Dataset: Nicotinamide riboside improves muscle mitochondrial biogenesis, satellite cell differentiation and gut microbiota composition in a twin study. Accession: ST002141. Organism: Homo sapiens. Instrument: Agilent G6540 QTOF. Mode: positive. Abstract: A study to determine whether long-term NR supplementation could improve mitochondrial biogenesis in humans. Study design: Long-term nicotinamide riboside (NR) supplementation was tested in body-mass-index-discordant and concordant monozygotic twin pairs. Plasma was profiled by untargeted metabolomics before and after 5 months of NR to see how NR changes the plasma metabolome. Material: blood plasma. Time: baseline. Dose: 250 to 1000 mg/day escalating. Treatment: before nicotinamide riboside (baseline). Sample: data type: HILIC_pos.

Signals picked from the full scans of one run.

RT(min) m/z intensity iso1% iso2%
5.57 382.379 1.3e3 - -
5.57 223.155 6.1e2 - -
5.57 174.124 5.5e2 - -
5.58 428.386 4.5e2 - -
5.58 615.484 4.2e2 - -
5.59 148.004 1.9e3 - -
5.59 441.997 1.8e3 - -
5.59 316.983 1.8e3 - -
5.59 463.979 1.3e3 - -
5.59 295.000 1.3e3 - -
5.59 168.123 1.1e3 - -
5.59 384.348 5.1e2 - -
5.60 278.125 1.9e3 - -
5.60 212.102 1.2e3 - -
5.60 143.048 8.4e2 - -
5.60 435.322 7.4e2 - -
5.60 185.960 4.9e2 - -
5.60 227.945 3.8e2 - -
5.61 123.055 5.1e2 - -
5.61 272.234 5.1e2 - -
5.62 196.125 4.6e2 - -
5.62 199.629 4.5e2 - -
5.62 784.531 3.7e2 - -
5.63 103.049 3.8e2 - -
5.64 383.396 7.8e2 - -
5.64 316.320 4.0e2 - -
5.65 395.356 8.1e2 - -
5.65 230.097 7.8e2 - -
5.65 238.190 5.2e2 - -
5.65 156.948 4.8e2 - -
5.65 226.182 4.4e2 - -
5.66 157.170 1.4e3 - -
5.66 144.063 1.1e3 - -
5.66 360.324 9.3e2 - -
5.66 105.042 9.2e2 - -
5.66 125.032 5.4e2 - -
5.66 251.181 4.9e2 - -
5.66 450.318 4.4e2 - -
5.67 199.130 1.8e3 - -
5.67 294.939 1.5e3 - -
5.67 158.964 1.3e3 - -
5.67 430.913 1.3e3 - -
5.67 173.079 1.0e3 - -
5.67 361.018 7.5e2 - -
5.67 216.923 5.9e2 - -
5.67 685.432 4.0e2 - -
5.68 266.224 5.0e2 - -
5.68 267.179 4.4e2 - -
5.69 317.056 5.1e2 - -
5.69 117.065 5.1e2 - -
5.69 111.091 4.7e2 - -
5.69 133.982 4.7e2 - -
5.70 56.049 1.5e3 - -
5.70 350.327 1.2e3 - -
5.70 203.102 6.4e2 - -
5.70 251.186 6.1e2 - -
5.70 501.196 4.4e2 - -
5.71 584.474 5.7e2 - -
5.71 513.418 4.3e2 - -
5.72 129.066 4.9e2 - -
5.72 189.088 4.6e2 - -
5.72 565.568 4.2e2 - -
5.73 380.337 1.2e3 - -
5.73 208.132 5.9e2 - -
5.73 139.052 5.6e2 - -
5.73 615.488 4.0e2 - -
5.74 526.431 1.9e3 - -
5.74 136.112 8.5e2 - -
5.74 227.177 6.0e2 - -
5.74 203.064 5.4e2 - -
5.74 181.134 5.3e2 - -
5.75 226.161 8.4e2 - -
5.75 212.148 8.4e2 - -
5.75 227.172 7.4e2 - -
5.75 142.097 5.8e2 - -
5.76 364.341 1.0e3 - -
5.76 237.170 8.1e2 - -
5.76 134.966 5.1e2 - -
5.77 176.042 7.0e2 - -
5.77 195.186 5.9e2 - -
5.77 469.391 5.1e2 - -
5.77 148.096 4.6e2 - -
5.79 136.048 1.6e3 - -
5.79 114.066 1.0e3 - -
5.79 262.038 7.5e2 - -
5.79 170.032 7.3e2 - -
5.79 628.499 4.4e2 - -
5.79 453.398 4.3e2 - -
5.80 256.175 5.9e2 - -
5.80 226.180 4.9e2 - -
5.80 336.318 4.6e2 - -
5.80 165.111 4.5e2 - -
5.81 672.521 3.7e2 - -
5.82 281.198 5.0e2 - -
5.82 409.371 4.8e2 - -
5.82 266.220 3.9e2 - -
5.83 146.081 5.1e2 - -
5.83 114.054 5.0e2 - -
5.83 250.178 4.3e2 - -
5.83 229.196 3.9e2 - -
